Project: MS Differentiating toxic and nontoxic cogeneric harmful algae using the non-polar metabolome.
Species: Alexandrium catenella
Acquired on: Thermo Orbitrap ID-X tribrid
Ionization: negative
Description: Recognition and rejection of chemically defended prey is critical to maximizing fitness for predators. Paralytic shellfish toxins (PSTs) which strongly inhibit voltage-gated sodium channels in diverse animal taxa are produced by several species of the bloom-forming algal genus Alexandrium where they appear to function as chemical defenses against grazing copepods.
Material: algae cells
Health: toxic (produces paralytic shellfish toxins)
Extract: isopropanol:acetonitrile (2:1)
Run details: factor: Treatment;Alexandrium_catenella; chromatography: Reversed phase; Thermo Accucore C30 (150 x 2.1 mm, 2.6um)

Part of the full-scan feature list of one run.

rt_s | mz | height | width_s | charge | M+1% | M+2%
187 | 836.515 | 1.3e5 | 3 | - | - | -
187 | 795.506 | 1.2e5 | 5 | 1 | 66 | -
187 | 469.030 | 1.2e5 | 15 | - | - | -
187 | 973.511 | 1.1e5 | 3 | 1 | 58 | -
187 | 1045.591 | 1.1e5 | 3 | - | - | -
187 | 408.991 | 1.0e5 | 8 | - | - | -
187 | 685.443 | 1.0e5 | 3 | - | - | -
187 | 669.452 | 9.3e4 | 7 | - | - | -
187 | 834.607 | 9.2e4 | 3 | - | - | -
187 | 451.002 | 8.9e4 | 22 | - | - | -
187 | 579.026 | 8.7e4 | 10 | - | - | -
187 | 213.015 | 8.0e4 | 4 | - | - | -
188 | 834.484 | 1.5e5 | 4 | - | - | -
188 | 750.514 | 1.4e5 | 3 | 1 | 58 | -
188 | 708.542 | 1.3e5 | 4 | - | - | -
188 | 897.642 | 8.8e4 | 2 | - | - | -
188 | 846.504 | 1.1e5 | 6 | - | - | -
188 | 776.485 | 1.1e5 | 3 | - | - | -
188 | 308.998 | 1.1e5 | 13 | - | - | -
188 | 744.460 | 8.6e4 | 4 | - | - | -
188 | 461.307 | 8.5e4 | 3 | - | - | -
188 | 655.421 | 8.4e4 | 3 | - | - | -
189 | 593.405 | 4.5e5 | 4 | 1 | 38 | -
189 | 853.511 | 2.5e5 | 4 | 1 | 49 | -
189 | 933.498 | 1.9e5 | 3 | - | - | -
189 | 847.498 | 1.1e5 | 4 | - | - | -
189 | 1055.595 | 4.5e5 | 4 | 1 | 82 | 27
189 | 939.530 | 3.4e5 | 4 | 1 | 82 | -
189 | 541.370 | 1.9e5 | 4 | 1 | 38 | -
189 | 1609.995 | 1.9e5 | 3 | 1 | 94 | 62
189 | 816.517 | 1.1e5 | 3 | - | - | -
189 | 413.025 | 9.0e4 | 5 | - | - | -
190 | 1559.981 | 3.2e5 | 3 | 1 | 106 | 58
190 | 816.482 | 3.0e5 | 3 | - | - | -
190 | 696.542 | 2.7e5 | 6 | 1 | 43 | -
190 | 1253.825 | 2.1e5 | 2 | 1 | 69 | -
190 | 1413.695 | 2.0e5 | 3 | 1 | 51 | -
190 | 293.176 | 2.0e5 | 3 | - | - | -
190 | 455.353 | 2.0e5 | 4 | - | - | -
190 | 881.470 | 1.6e5 | 3 | - | - | -
190 | 1117.617 | 1.4e5 | 3 | - | - | -
190 | 985.519 | 1.4e5 | 3 | 1 | 65 | -
190 | 741.471 | 1.4e5 | 3 | - | - | -
190 | 861.548 | 1.2e5 | 3 | - | - | -
190 | 673.468 | 1.2e5 | 10 | 1 | 50 | -
190 | 1595.054 | 1.1e5 | 3 | 1 | 101 | -
190 | 332.998 | 9.1e4 | 22 | - | - | -
190 | 597.427 | 8.7e4 | 2 | - | - | -
190 | 692.421 | 4.0e5 | 3 | - | - | -
190 | 409.311 | 3.8e5 | 3 | 1 | 31 | -
190 | 879.503 | 3.1e5 | 3 | 1 | 42 | 22
190 | 680.511 | 2.5e5 | 3 | 1 | 42 | -
190 | 595.411 | 2.5e5 | 4 | 1 | 32 | -
190 | 345.104 | 1.4e5 | 5 | - | - | -
190 | 728.459 | 1.2e5 | 3 | - | - | -
190 | 639.382 | 1.2e5 | 3 | - | - | -
190 | 776.553 | 1.0e5 | 3 | - | - | -
190 | 580.214 | 9.7e4 | 3 | - | - | -
190 | 915.582 | 9.3e4 | 3 | - | - | -
190 | 598.432 | 8.8e4 | 3 | - | - | -
190 | 603.405 | 8.2e4 | 2 | - | - | -
190 | 769.465 | 8.1e4 | 3 | - | - | -
190 | 761.406 | 8.0e4 | 3 | - | - | -
190 | 523.365 | 7.9e4 | 4 | - | - | -
190 | 431.016 | 7.8e4 | 13 | - | - | -
190 | 427.391 | 7.8e4 | 2 | - | - | -
191 | 831.455 | 4.7e5 | 3 | 1 | 40 | -
191 | 955.564 | 3.4e5 | 4 | 1 | 65 | -
191 | 863.498 | 3.3e5 | 4 | 1 | 51 | -
191 | 635.464 | 2.7e5 | 3 | 1 | 44 | -
191 | 299.099 | 2.4e5 | 4 | - | - | -
191 | 485.433 | 2.2e5 | 4 | 1 | 33 | -
191 | 711.505 | 2.2e5 | 5 | 1 | 54 | -
191 | 1535.980 | 1.6e5 | 2 | - | - | -
191 | 1009.588 | 1.6e5 | 4 | 1 | 79 | -
191 | 577.483 | 1.4e5 | 3 | - | - | -
191 | 1527.943 | 1.4e5 | 2 | 1 | 88 | 42
191 | 231.932 | 1.3e5 | 3 | - | - | -
191 | 666.495 | 1.2e5 | 3 | - | - | -
191 | 192.989 | 1.2e5 | 9 | - | - | -
191 | 662.500 | 1.0e5 | 4 | - | - | -
191 | 793.451 | 8.6e4 | 3 | - | - | -
191 | 732.460 | 7.9e4 | 3 | - | - | -
192 | 1143.633 | 4.4e5 | 4 | 1 | 70 | 28
192 | 574.450 | 2.7e5 | 3 | - | - | -
192 | 807.482 | 2.4e5 | 2 | - | - | -
192 | 887.532 | 1.8e5 | 3 | 1 | 38 | -
192 | 874.605 | 1.1e5 | 4 | - | - | -
192 | 858.573 | 9.8e4 | 3 | 1 | 64 | -
192 | 885.498 | 3.6e5 | 3 | 1 | 47 | -
192 | 1635.064 | 2.6e5 | 3 | 1 | 116 | 75
192 | 1521.007 | 1.2e5 | 2 | - | - | -
192 | 1765.952 | 9.7e4 | 7 | - | - | -
193 | 1689.109 | 2.5e5 | 2 | 1 | 76 | 40
193 | 239.060 | 1.0e5 | 4 | - | - | -
194 | 1065.271 | 2.1e5 | 4 | 1 | 61 | -
194 | 788.486 | 1.6e5 | 4 | - | - | -
194 | 1857.181 | 9.2e4 | 2 | 1 | 91 | -
194 | 906.567 | 4.7e5 | 4 | 1 | 62 | 40
194 | 459.327 | 2.4e5 | 3 | 1 | 34 | -
